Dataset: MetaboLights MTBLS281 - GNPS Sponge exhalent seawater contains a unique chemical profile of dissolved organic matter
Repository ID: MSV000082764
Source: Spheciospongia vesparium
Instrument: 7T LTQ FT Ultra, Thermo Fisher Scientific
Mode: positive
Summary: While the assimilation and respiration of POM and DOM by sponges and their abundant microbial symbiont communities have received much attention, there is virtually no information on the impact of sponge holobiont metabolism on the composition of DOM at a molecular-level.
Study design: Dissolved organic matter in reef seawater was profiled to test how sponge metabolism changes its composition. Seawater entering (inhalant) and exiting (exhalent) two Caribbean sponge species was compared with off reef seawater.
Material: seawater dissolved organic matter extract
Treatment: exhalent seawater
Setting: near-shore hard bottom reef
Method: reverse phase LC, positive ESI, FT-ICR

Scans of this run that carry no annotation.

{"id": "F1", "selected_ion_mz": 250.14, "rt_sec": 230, "mz": [143.976, 164.110, 168.960, 174.121, 189.045, 190.053, 191.095, 201.018, 203.143, 204.146, 205.101, 206.080, 207.082, 208.047, 222.065, 230.210, 232.061, 232.926], "h": [0.023, 0.023, 0.091, 0.027, 0.076, 0.041, 0.033, 0.311, 0.033, 0.064, 0.025, 0.081, 0.021, 0.025, 0.031, 0.027, 1.000, 0.119]}

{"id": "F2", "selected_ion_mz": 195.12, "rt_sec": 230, "mz": [106.853, 132.999, 135.055, 136.041, 138.054, 148.961, 149.945, 150.932, 153.097, 162.906, 167.008, 177.032, 178.032], "h": [0.121, 1.000, 0.024, 0.028, 0.060, 0.094, 0.025, 0.240, 0.072, 0.032, 0.091, 0.750, 0.075]}

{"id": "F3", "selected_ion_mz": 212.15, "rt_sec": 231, "mz": [98.034, 133.052, 138.041, 151.166, 152.058, 155.996, 166.043, 167.062, 167.942, 169.057, 170.079, 175.966, 180.087, 184.059, 185.030, 194.053, 194.984, 203.239], "h": [0.118, 0.032, 0.028, 0.068, 0.104, 0.052, 0.156, 0.043, 0.056, 0.038, 0.055, 0.052, 0.073, 0.165, 0.038, 1.000, 0.490, 0.028]}

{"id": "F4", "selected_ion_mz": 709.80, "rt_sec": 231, "mz": [494.262, 512.702, 602.261, 604.053, 613.204, 621.106, 630.265, 645.831, 648.216, 665.008, 666.566, 669.922, 673.235, 674.101, 677.845, 691.205, 691.924, 692.461], "h": [0.122, 0.083, 0.091, 0.093, 0.099, 0.110, 0.131, 0.125, 0.095, 0.206, 0.168, 0.088, 0.099, 0.107, 0.099, 1.000, 0.787, 0.149]}

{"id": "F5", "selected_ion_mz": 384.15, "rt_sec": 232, "mz": [302.124, 306.056, 320.080, 320.973, 322.140, 324.139, 338.034, 339.178, 340.109, 342.178, 348.079, 349.158, 366.079, 367.019, 374.869], "h": [0.037, 0.021, 0.027, 0.025, 0.033, 0.037, 0.096, 0.022, 0.100, 0.023, 0.110, 0.037, 1.000, 0.216, 0.034]}

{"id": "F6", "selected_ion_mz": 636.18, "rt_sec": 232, "mz": [377.163, 462.421, 490.098, 491.768, 538.273, 554.035, 570.140, 574.272, 575.386, 582.863, 592.084, 592.934, 599.906, 600.982, 617.390, 618.064, 618.860, 627.666], "h": [0.066, 0.045, 0.056, 0.055, 0.049, 0.061, 0.061, 0.082, 0.085, 0.108, 0.214, 0.100, 0.225, 0.380, 0.081, 1.000, 0.150, 0.058]}

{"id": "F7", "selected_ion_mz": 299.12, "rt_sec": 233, "mz": [181.093, 220.142, 225.053, 235.101, 237.104, 237.977, 239.183, 253.141, 254.129, 255.243, 256.029, 263.068, 269.014, 269.897, 271.221, 280.146, 281.045, 282.027], "h": [0.034, 0.059, 0.031, 0.030, 0.036, 0.030, 0.033, 0.132, 0.057, 0.094, 0.033, 0.086, 0.039, 0.035, 0.055, 0.233, 1.000, 0.222]}

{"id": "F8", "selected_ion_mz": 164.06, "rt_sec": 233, "mz": [112.925, 121.877, 145.961, 146.910], "h": [0.026, 1.000, 0.036, 0.173]}

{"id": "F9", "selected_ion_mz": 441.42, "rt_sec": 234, "mz": [359.065, 377.251, 378.101, 379.128, 380.210, 381.292, 388.123, 395.006, 396.181, 397.145, 398.167, 405.006, 406.033, 413.108, 423.052, 424.069, 424.952, 432.795], "h": [0.033, 0.026, 0.027, 0.046, 0.025, 0.044, 0.029, 0.106, 0.075, 0.065, 0.031, 0.139, 0.080, 0.043, 1.000, 0.499, 0.036, 0.031]}

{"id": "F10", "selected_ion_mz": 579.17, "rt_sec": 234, "mz": [336.749, 489.308, 499.260, 515.236, 517.331, 518.436, 524.962, 526.429, 532.971, 533.478, 534.292, 534.992, 535.499, 543.120, 544.043, 560.101, 561.093, 561.970], "h": [0.044, 0.039, 0.062, 0.048, 0.146, 0.039, 0.105, 0.057, 0.039, 0.067, 0.062, 0.123, 0.055, 0.178, 0.117, 0.210, 1.000, 0.224]}

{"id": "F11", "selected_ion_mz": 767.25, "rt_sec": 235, "mz": [376.245, 395.118, 403.223, 569.163, 620.275, 657.513, 676.610, 687.266, 688.186, 723.115, 726.805, 730.913, 731.537, 732.162, 748.242, 749.000, 749.866, 758.354], "h": [0.083, 0.094, 0.115, 0.109, 0.111, 0.079, 0.124, 0.087, 0.086, 0.216, 0.347, 0.158, 0.120, 0.232, 0.183, 1.000, 0.670, 0.131]}

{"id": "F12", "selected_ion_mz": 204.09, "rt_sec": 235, "mz": [83.930, 125.946, 137.987, 139.927, 143.953, 157.976, 159.147, 161.091, 162.101, 168.068, 172.035, 175.099, 175.980, 185.930, 186.992, 189.002, 195.230], "h": [0.035, 0.257, 0.104, 0.210, 0.074, 0.098, 0.029, 0.020, 0.097, 0.225, 0.033, 0.044, 0.112, 1.000, 0.253, 0.040, 0.024]}

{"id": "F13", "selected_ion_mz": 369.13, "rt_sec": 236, "mz": [295.187, 304.953, 307.047, 308.042, 309.203, 310.119, 322.056, 323.074, 324.105, 325.196, 333.100, 334.048, 341.188, 350.155, 351.083, 352.021, 359.985], "h": [0.028, 0.042, 0.060, 0.027, 0.044, 0.031, 0.040, 0.104, 0.069, 0.102, 0.129, 0.026, 0.023, 0.240, 1.000, 0.274, 0.030]}

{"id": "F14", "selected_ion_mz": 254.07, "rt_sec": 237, "mz": [87.957, 101.936, 112.025, 130.039, 147.997, 161.942, 179.960, 194.088, 207.206, 208.094, 209.114, 210.098, 218.070, 226.071, 235.157, 236.041, 237.079, 245.084], "h": [0.137, 0.237, 0.058, 0.066, 0.104, 0.138, 0.169, 0.086, 0.070, 0.121, 0.208, 0.067, 0.105, 0.086, 0.466, 1.000, 0.164, 0.056]}

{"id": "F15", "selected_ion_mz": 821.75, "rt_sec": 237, "mz": [413.358, 435.385, 465.079, 484.238, 567.084, 569.570, 599.966, 626.311, 636.045, 645.970, 648.393, 675.116, 740.060, 741.058, 778.377, 793.452, 803.291, 804.301], "h": [0.120, 0.100, 0.130, 0.123, 0.114, 0.146, 0.107, 0.094, 0.107, 0.129, 0.100, 0.149, 0.106, 0.099, 0.187, 0.137, 1.000, 0.147]}

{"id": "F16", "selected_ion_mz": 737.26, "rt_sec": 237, "mz": [325.305, 465.040, 479.221, 497.197, 511.044, 656.486, 663.049, 673.876, 678.229, 690.942, 691.806, 693.312, 701.164, 702.032, 705.311, 718.177, 719.050, 720.120], "h": [0.077, 0.108, 0.081, 0.109, 0.096, 0.088, 0.076, 0.113, 0.091, 0.161, 0.095, 0.232, 0.214, 0.167, 0.102, 0.170, 1.000, 0.146]}

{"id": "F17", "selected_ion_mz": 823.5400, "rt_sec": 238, "mz": [315.048, 377.045, 379.082, 409.143, 504.483, 549.155, 622.539, 725.709, 741.604, 742.905, 768.922, 778.682, 779.362, 787.389, 804.736, 805.357, 806.170, 806.923], "h": [0.341, 0.194, 0.243, 0.307, 0.242, 0.507, 0.376, 0.190, 0.285, 0.247, 0.160, 0.347, 0.445, 0.215, 0.229, 1.000, 0.445, 0.486]}

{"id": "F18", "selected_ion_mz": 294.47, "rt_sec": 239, "mz": [128.991, 206.203, 207.929, 233.169, 234.131, 235.083, 236.064, 248.079, 249.115, 250.075, 251.016, 258.044, 258.962, 261.960, 266.994, 276.097, 277.057, 277.971], "h": [0.065, 0.071, 0.112, 0.081, 0.098, 0.048, 0.050, 0.180, 0.165, 0.227, 0.132, 0.096, 0.121, 0.062, 0.049, 1.000, 0.861, 0.061]}

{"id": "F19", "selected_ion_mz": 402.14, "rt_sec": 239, "mz": [296.125, 312.097, 328.012, 340.064, 348.049, 356.164, 357.139, 358.159, 359.354, 360.060, 366.169, 367.113, 370.262, 372.253, 374.108, 384.066, 385.109, 392.736], "h": [0.024, 0.024, 0.054, 0.046, 0.039, 0.081, 0.045, 0.171, 0.031, 0.035, 0.136, 0.199, 0.044, 0.028, 0.023, 1.000, 0.490, 0.031]}

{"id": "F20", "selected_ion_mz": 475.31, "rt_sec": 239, "mz": [289.217, 326.863, 345.299, 411.087, 413.204, 415.207, 429.061, 430.191, 431.031, 432.081, 439.204, 439.980, 448.278, 456.147, 457.111, 458.027, 459.141, 465.897], "h": [0.038, 0.036, 0.040, 0.048, 0.082, 0.041, 0.125, 0.044, 0.130, 0.044, 0.181, 0.128, 0.044, 0.068, 1.000, 0.745, 0.081, 0.062]}

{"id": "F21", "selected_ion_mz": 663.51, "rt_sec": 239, "mz": [444.070, 486.243, 531.244, 549.089, 552.898, 583.227, 609.193, 617.007, 619.071, 619.582, 627.059, 628.240, 631.482, 641.590, 645.058, 646.072, 646.992, 654.396], "h": [0.064, 0.084, 0.089, 0.104, 0.068, 0.064, 0.067, 0.077, 0.185, 0.123, 0.139, 0.286, 0.073, 0.108, 1.000, 0.801, 0.117, 0.084]}

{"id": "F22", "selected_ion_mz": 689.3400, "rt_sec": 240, "mz": [305.099, 495.197, 503.330, 507.910, 511.328, 543.444, 561.194, 582.170, 596.962, 609.113, 626.315, 627.225, 644.062, 645.178, 654.059, 671.080, 671.994, 679.809], "h": [0.046, 0.094, 0.077, 0.057, 0.066, 0.062, 0.059, 0.056, 0.059, 0.055, 0.077, 0.278, 0.047, 0.247, 0.137, 1.000, 0.315, 0.064]}

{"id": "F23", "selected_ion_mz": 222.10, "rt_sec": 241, "mz": [88.008, 115.976, 130.038, 144.048, 147.104, 148.026, 162.078, 174.972, 176.062, 176.911, 178.035, 179.947, 194.074, 203.032, 204.105, 205.133, 207.137, 222.101], "h": [0.205, 0.096, 0.133, 0.054, 0.058, 0.825, 0.138, 0.197, 0.127, 0.053, 0.108, 0.173, 0.071, 0.116, 1.000, 0.109, 0.121, 0.727]}

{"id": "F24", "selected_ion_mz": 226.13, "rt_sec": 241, "mz": [84.048, 107.047, 125.988, 144.064, 148.028, 164.091, 166.119, 168.173, 180.005, 181.068, 182.114, 183.981, 184.870, 190.035, 198.049, 202.968, 208.032, 209.000], "h": [0.032, 0.023, 0.046, 0.035, 0.037, 0.043, 0.088, 0.053, 0.124, 0.038, 0.088, 0.051, 0.039, 0.055, 0.062, 0.035, 1.000, 0.576]}

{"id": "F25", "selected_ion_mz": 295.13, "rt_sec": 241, "mz": [127.993, 206.073, 208.124, 230.877, 232.100, 233.109, 234.195, 235.006, 248.002, 249.056, 250.190, 251.132, 253.241, 259.083, 267.128, 276.186, 277.008, 278.113], "h": [0.026, 0.035, 0.047, 0.049, 0.023, 0.062, 0.046, 0.056, 0.025, 0.192, 0.069, 0.108, 0.028, 0.099, 0.065, 0.189, 1.000, 0.184]}

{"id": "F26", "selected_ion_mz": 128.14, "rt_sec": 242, "mz": [58.960, 71.988, 82.024, 82.940, 83.996, 86.024, 86.897, 100.030, 101.128, 109.862, 110.966], "h": [0.045, 0.098, 0.033, 0.862, 0.065, 0.061, 0.064, 0.104, 0.069, 0.054, 1.000]}

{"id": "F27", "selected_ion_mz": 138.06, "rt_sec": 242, "mz": [69.088, 80.039, 81.888, 82.989, 95.888, 96.985, 98.010, 102.024, 103.906, 109.906, 111.020, 119.944, 121.121, 123.090], "h": [0.046, 0.026, 0.200, 0.098, 1.000, 0.474, 0.045, 0.025, 0.064, 0.637, 0.486, 0.685, 0.568, 0.062]}

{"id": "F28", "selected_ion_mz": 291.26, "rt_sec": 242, "mz": [128.079, 173.939, 227.998, 229.116, 230.958, 232.085, 245.066, 246.097, 247.043, 248.102, 249.313, 255.032, 260.195, 263.035, 269.050, 273.102, 274.060, 275.147], "h": [1.000, 0.024, 0.037, 0.034, 0.039, 0.049, 0.156, 0.101, 0.100, 0.073, 0.027, 0.047, 0.024, 0.063, 0.025, 0.598, 0.308, 0.036]}

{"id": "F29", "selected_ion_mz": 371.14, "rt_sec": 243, "mz": [307.107, 307.985, 309.115, 310.141, 311.134, 324.141, 325.130, 326.099, 327.202, 328.239, 329.199, 334.211, 335.089, 336.078, 343.149, 352.163, 353.050, 354.011], "h": [0.028, 0.026, 0.070, 0.037, 0.061, 0.023, 0.132, 0.074, 0.089, 0.048, 0.024, 0.055, 0.190, 0.030, 0.037, 0.219, 1.000, 0.330]}

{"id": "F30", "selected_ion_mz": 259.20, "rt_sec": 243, "mz": [94.018, 111.925, 130.016, 138.086, 171.119, 172.086, 189.237, 199.083, 200.035, 213.047, 214.203, 215.168, 217.116, 223.073, 231.037, 241.029, 241.992, 249.718], "h": [0.024, 1.000, 0.044, 0.031, 0.063, 0.041, 0.076, 0.026, 0.158, 0.079, 0.022, 0.049, 0.048, 0.036, 0.046, 0.532, 0.196, 0.025]}

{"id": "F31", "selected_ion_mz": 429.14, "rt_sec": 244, "mz": [242.191, 300.094, 347.184, 356.930, 365.299, 367.238, 369.163, 375.156, 383.038, 384.160, 385.117, 392.989, 393.714, 398.184, 410.178, 411.060, 412.181, 420.400], "h": [0.029, 0.023, 0.044, 0.028, 0.034, 0.035, 0.071, 0.030, 0.175, 0.045, 0.080, 0.166, 0.041, 0.025, 0.118, 1.000, 0.306, 0.032]}

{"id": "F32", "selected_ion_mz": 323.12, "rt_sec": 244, "mz": [236.046, 243.172, 249.077, 251.041, 261.113, 262.116, 263.052, 277.011, 278.113, 279.036, 287.159, 287.986, 291.055, 293.137, 294.998, 304.136, 305.119, 306.046], "h": [0.032, 0.024, 0.028, 0.027, 0.066, 0.036, 0.028, 0.205, 0.042, 0.140, 0.094, 0.036, 0.044, 0.033, 0.045, 0.058, 1.000, 0.163]}

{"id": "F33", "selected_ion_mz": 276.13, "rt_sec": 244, "mz": [174.991, 205.079, 212.036, 214.261, 216.127, 217.075, 218.178, 230.064, 232.152, 234.105, 240.009, 243.999, 244.921, 245.895, 248.016, 258.059, 259.063, 266.943], "h": [0.046, 0.033, 0.046, 0.089, 0.095, 0.037, 0.056, 0.179, 0.139, 0.055, 0.067, 0.050, 0.028, 0.041, 0.077, 1.000, 0.190, 0.036]}

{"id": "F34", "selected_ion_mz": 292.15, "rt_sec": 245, "mz": [95.977, 128.106, 129.051, 228.117, 230.026, 232.113, 246.076, 247.062, 248.120, 249.006, 256.035, 256.949, 263.966, 274.083, 275.139], "h": [0.029, 0.217, 0.049, 0.031, 0.023, 0.047, 0.059, 0.035, 0.082, 0.025, 0.073, 0.039, 0.035, 1.000, 0.155]}

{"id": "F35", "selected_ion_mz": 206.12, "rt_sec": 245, "mz": [75.913, 133.870, 145.917, 146.948, 150.099, 159.978, 160.877, 161.971, 163.065, 163.951, 165.030, 169.997, 177.064, 178.107, 188.106, 189.045, 191.149, 196.967], "h": [0.036, 0.059, 0.084, 0.045, 0.096, 0.273, 0.063, 0.150, 0.063, 0.166, 0.086, 0.036, 0.050, 0.261, 1.000, 0.394, 0.069, 0.090]}

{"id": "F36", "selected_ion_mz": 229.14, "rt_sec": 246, "mz": [69.939, 85.936, 100.994, 115.924, 128.980, 142.112, 146.971, 168.092, 169.207, 169.984, 183.086, 185.215, 186.937, 193.103, 200.967, 207.900, 211.035, 212.026], "h": [0.032, 0.067, 0.029, 0.290, 0.117, 0.040, 0.186, 0.033, 0.047, 0.045, 0.112, 0.108, 0.083, 0.108, 0.063, 0.042, 1.000, 0.196]}

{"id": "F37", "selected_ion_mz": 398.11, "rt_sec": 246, "mz": [266.262, 317.918, 319.021, 320.070, 334.287, 336.140, 338.166, 344.134, 345.047, 352.104, 353.229, 354.153, 362.118, 363.027, 370.089, 379.096, 380.057, 380.965], "h": [0.025, 0.027, 0.023, 0.023, 0.038, 0.046, 0.039, 0.036, 0.023, 0.127, 0.039, 0.088, 0.177, 0.056, 0.044, 0.034, 1.000, 0.315]}

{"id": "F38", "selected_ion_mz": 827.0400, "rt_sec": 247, "mz": [233.079, 326.991, 327.763, 428.071, 440.322, 610.964, 666.657, 676.924, 744.476, 762.060, 765.269, 773.203, 782.191, 783.396, 791.129, 808.159, 808.705, 809.336], "h": [0.149, 0.175, 0.143, 0.186, 0.242, 0.146, 0.218, 0.187, 0.137, 0.138, 0.547, 0.163, 0.526, 0.185, 0.487, 0.573, 0.335, 1.000]}

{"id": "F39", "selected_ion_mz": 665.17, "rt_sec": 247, "mz": [376.235, 532.120, 541.328, 549.407, 567.282, 585.160, 592.792, 603.155, 604.290, 606.297, 612.238, 620.429, 621.337, 628.987, 629.892, 646.228, 647.179, 648.112], "h": [0.045, 0.066, 0.048, 0.045, 0.047, 0.075, 0.108, 0.059, 0.070, 0.047, 0.053, 0.093, 0.114, 0.116, 0.071, 0.261, 1.000, 0.353]}

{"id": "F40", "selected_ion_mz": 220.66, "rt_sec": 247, "mz": [89.950, 146.050, 146.974, 161.067, 164.067, 174.025, 175.014, 175.982, 177.069, 177.955, 178.965, 184.075, 184.924, 189.069, 192.030, 202.046, 203.013, 204.066], "h": [0.100, 0.074, 0.143, 0.107, 0.072, 0.150, 0.442, 0.137, 0.304, 0.216, 0.116, 0.148, 0.075, 0.096, 0.126, 1.000, 0.974, 0.098]}

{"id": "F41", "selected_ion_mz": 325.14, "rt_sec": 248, "mz": [212.068, 261.068, 261.946, 263.040, 265.178, 268.165, 269.188, 279.155, 280.102, 281.149, 283.092, 288.941, 290.143, 293.029, 297.126, 307.013, 308.054, 325.139], "h": [0.026, 0.027, 0.023, 0.041, 0.038, 0.539, 0.357, 0.149, 0.030, 0.091, 0.024, 0.122, 0.036, 0.023, 0.020, 1.000, 0.138, 0.098]}

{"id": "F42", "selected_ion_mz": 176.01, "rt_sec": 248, "mz": [73.890, 88.872, 97.886, 101.946, 115.048, 115.955, 119.989, 129.917, 131.064, 133.962, 140.095, 141.116, 144.029, 147.953, 158.018, 159.157, 167.163, 168.105], "h": [0.043, 0.072, 0.058, 0.036, 0.076, 0.069, 0.059, 0.302, 0.073, 0.083, 0.046, 0.057, 0.128, 0.266, 1.000, 0.127, 0.242, 0.047]}

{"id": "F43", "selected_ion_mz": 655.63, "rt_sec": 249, "mz": [437.808, 465.433, 524.580, 550.087, 575.259, 592.882, 600.824, 609.049, 611.047, 612.216, 618.936, 620.124, 620.821, 621.363, 637.128, 638.043, 638.981, 646.485], "h": [0.071, 0.079, 0.092, 0.098, 0.085, 0.155, 0.150, 0.119, 0.230, 0.068, 0.160, 0.198, 0.136, 0.107, 1.000, 0.973, 0.071, 0.064]}

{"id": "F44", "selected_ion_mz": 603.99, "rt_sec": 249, "mz": [432.531, 435.281, 460.211, 539.498, 541.339, 549.137, 550.914, 557.200, 559.194, 560.161, 566.905, 568.102, 568.924, 583.007, 585.130, 586.122, 587.196, 594.236], "h": [0.041, 0.032, 0.065, 0.079, 0.147, 0.063, 0.072, 0.067, 0.149, 0.267, 0.093, 0.209, 0.182, 0.076, 0.650, 1.000, 0.168, 0.078]}

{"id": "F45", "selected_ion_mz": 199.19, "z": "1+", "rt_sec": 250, "mz": [82.975, 83.996, 85.863, 94.980, 97.985, 106.950, 111.074, 129.108, 139.025, 142.995, 153.040, 154.086, 158.001, 163.068, 167.032, 171.006, 181.052, 182.042], "h": [0.064, 0.097, 0.078, 0.092, 0.051, 0.082, 0.067, 0.070, 0.157, 0.058, 0.124, 0.059, 0.452, 0.215, 0.048, 0.052, 1.000, 0.244]}

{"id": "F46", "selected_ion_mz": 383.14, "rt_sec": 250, "mz": [319.184, 321.170, 323.248, 337.061, 338.037, 339.026, 347.091, 348.073, 351.267, 365.100, 366.036], "h": [0.028, 0.045, 0.025, 0.134, 0.041, 0.112, 0.140, 0.058, 0.021, 1.000, 0.183]}

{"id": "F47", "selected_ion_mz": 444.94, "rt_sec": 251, "mz": [259.996, 317.180, 381.121, 382.077, 383.030, 390.932, 398.057, 398.947, 399.907, 400.417, 401.207, 408.024, 409.024, 410.030, 426.103, 427.082, 428.070, 435.800], "h": [0.055, 0.064, 0.048, 0.073, 0.045, 0.073, 0.118, 0.236, 0.111, 0.060, 0.088, 0.073, 0.297, 0.081, 0.796, 1.000, 0.151, 0.039]}

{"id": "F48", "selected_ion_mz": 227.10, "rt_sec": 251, "mz": [115.954, 156.112, 165.938, 167.025, 168.083, 181.072, 182.970, 191.163, 199.049, 209.051, 209.997], "h": [0.130, 0.024, 0.027, 0.035, 0.047, 0.143, 0.021, 0.045, 0.085, 1.000, 0.066]}

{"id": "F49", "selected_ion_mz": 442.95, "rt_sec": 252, "mz": [237.155, 257.998, 362.263, 378.033, 379.047, 380.070, 381.148, 382.095, 395.942, 396.968, 397.942, 399.043, 406.125, 407.036, 408.018, 424.065, 425.098, 425.985], "h": [0.043, 0.070, 0.044, 0.031, 0.082, 0.040, 0.056, 0.054, 0.068, 0.282, 0.339, 0.135, 0.139, 0.296, 0.037, 0.898, 1.000, 0.204]}

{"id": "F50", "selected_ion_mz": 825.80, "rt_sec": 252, "mz": [336.095, 396.304, 462.308, 478.572, 523.367, 532.067, 632.119, 719.221, 720.212, 727.056, 742.989, 745.178, 754.180, 764.417, 781.514, 789.140, 807.165, 808.327], "h": [0.168, 0.164, 0.173, 0.168, 0.227, 0.210, 0.173, 0.136, 0.187, 0.161, 0.292, 0.173, 0.130, 0.137, 0.484, 0.255, 1.000, 0.431]}

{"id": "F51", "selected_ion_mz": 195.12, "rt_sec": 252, "mz": [88.887, 133.081, 134.909, 136.057, 137.018, 138.009, 139.130, 148.911, 150.090, 151.015, 152.078, 153.076, 153.878, 162.963, 167.026, 176.087, 177.001, 178.152], "h": [0.820, 0.749, 0.055, 0.041, 0.044, 0.144, 0.061, 0.139, 0.041, 0.292, 0.058, 0.138, 0.063, 0.046, 0.182, 0.045, 1.000, 0.237]}

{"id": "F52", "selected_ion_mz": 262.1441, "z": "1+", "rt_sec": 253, "mz": [161.121, 174.118, 190.065, 198.194, 200.174, 202.049, 204.145, 215.984, 216.948, 218.176, 218.935, 220.159, 226.030, 229.969, 234.124, 244.060, 244.990, 247.287], "h": [0.037, 0.029, 0.067, 0.029, 0.054, 0.078, 0.028, 0.309, 0.115, 0.126, 0.042, 0.096, 0.053, 0.032, 0.066, 1.000, 0.333, 0.065]}

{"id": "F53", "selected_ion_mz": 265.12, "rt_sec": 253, "mz": [192.106, 203.093, 219.130, 220.062, 221.093, 223.069, 229.081, 230.113, 233.099, 235.042, 237.199, 247.044, 248.069, 256.293], "h": [0.021, 0.052, 0.199, 0.021, 0.144, 0.027, 0.049, 0.020, 0.021, 0.032, 0.076, 1.000, 0.087, 0.026]}

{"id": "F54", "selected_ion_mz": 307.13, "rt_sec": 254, "mz": [217.212, 219.131, 228.884, 245.216, 246.068, 247.173, 248.013, 260.200, 261.097, 262.134, 263.107, 264.091, 271.056, 279.171, 288.062, 289.068, 290.059, 297.708], "h": [0.044, 0.040, 0.030, 0.074, 0.065, 0.076, 0.033, 0.032, 0.139, 0.084, 0.139, 0.050, 0.109, 0.049, 0.144, 1.000, 0.252, 0.033]}

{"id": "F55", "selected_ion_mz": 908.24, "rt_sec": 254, "mz": [351.376, 598.044, 627.147, 651.735, 677.068, 696.347, 702.618, 740.087, 765.417, 804.563, 818.398, 819.340, 851.267, 864.094, 871.984, 873.058, 877.256, 889.872], "h": [0.180, 0.143, 0.154, 0.122, 0.156, 0.158, 0.623, 0.142, 0.157, 0.236, 0.151, 0.124, 0.318, 0.429, 0.148, 0.238, 0.200, 1.000]}

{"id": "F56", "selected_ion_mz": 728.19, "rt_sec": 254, "mz": [303.995, 498.162, 500.122, 551.149, 592.171, 602.642, 640.225, 651.846, 665.073, 683.083, 684.265, 692.175, 692.909, 697.053, 704.755, 709.679, 710.273, 711.090], "h": [0.069, 0.058, 0.160, 0.177, 0.080, 0.065, 0.130, 0.142, 0.053, 0.071, 0.153, 0.412, 0.056, 0.052, 0.101, 0.130, 1.000, 0.130]}

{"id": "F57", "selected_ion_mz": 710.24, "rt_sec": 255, "mz": [366.430, 400.929, 525.239, 562.967, 618.151, 630.057, 631.113, 646.908, 648.486, 651.558, 658.393, 666.099, 668.737, 673.889, 674.703, 675.220, 692.022, 693.140], "h": [0.048, 0.070, 0.058, 0.068, 0.050, 0.095, 0.080, 0.051, 0.125, 0.072, 0.064, 0.071, 0.079, 0.166, 0.193, 0.057, 1.000, 0.199]}

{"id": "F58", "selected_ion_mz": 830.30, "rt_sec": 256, "mz": [304.310, 327.319, 390.094, 426.254, 464.150, 469.221, 536.114, 537.244, 596.326, 640.009, 642.439, 661.197, 670.244, 698.159, 719.453, 726.417, 812.034, 813.320], "h": [0.139, 0.129, 0.179, 0.176, 0.237, 0.131, 0.142, 0.149, 0.162, 0.147, 0.280, 0.164, 0.135, 0.148, 0.278, 0.263, 1.000, 0.127]}

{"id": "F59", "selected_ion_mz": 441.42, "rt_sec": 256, "mz": [361.215, 369.058, 377.091, 379.114, 381.043, 387.021, 394.980, 396.086, 397.039, 398.231, 399.741, 405.009, 406.130, 407.108, 413.079, 423.102, 424.040, 425.236], "h": [0.022, 0.024, 0.028, 0.049, 0.035, 0.037, 0.120, 0.048, 0.045, 0.030, 0.023, 0.198, 0.087, 0.030, 0.031, 1.000, 0.474, 0.024]}

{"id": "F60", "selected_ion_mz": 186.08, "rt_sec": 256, "mz": [87.990, 97.889, 109.018, 116.044, 124.042, 125.973, 127.056, 128.044, 130.012, 138.007, 139.985, 141.953, 143.933, 150.085, 154.031, 158.076, 168.028, 169.103], "h": [0.029, 0.040, 0.031, 0.027, 0.028, 0.312, 0.048, 0.028, 0.047, 0.039, 0.110, 0.112, 0.189, 0.056, 0.045, 0.102, 1.000, 0.140]}
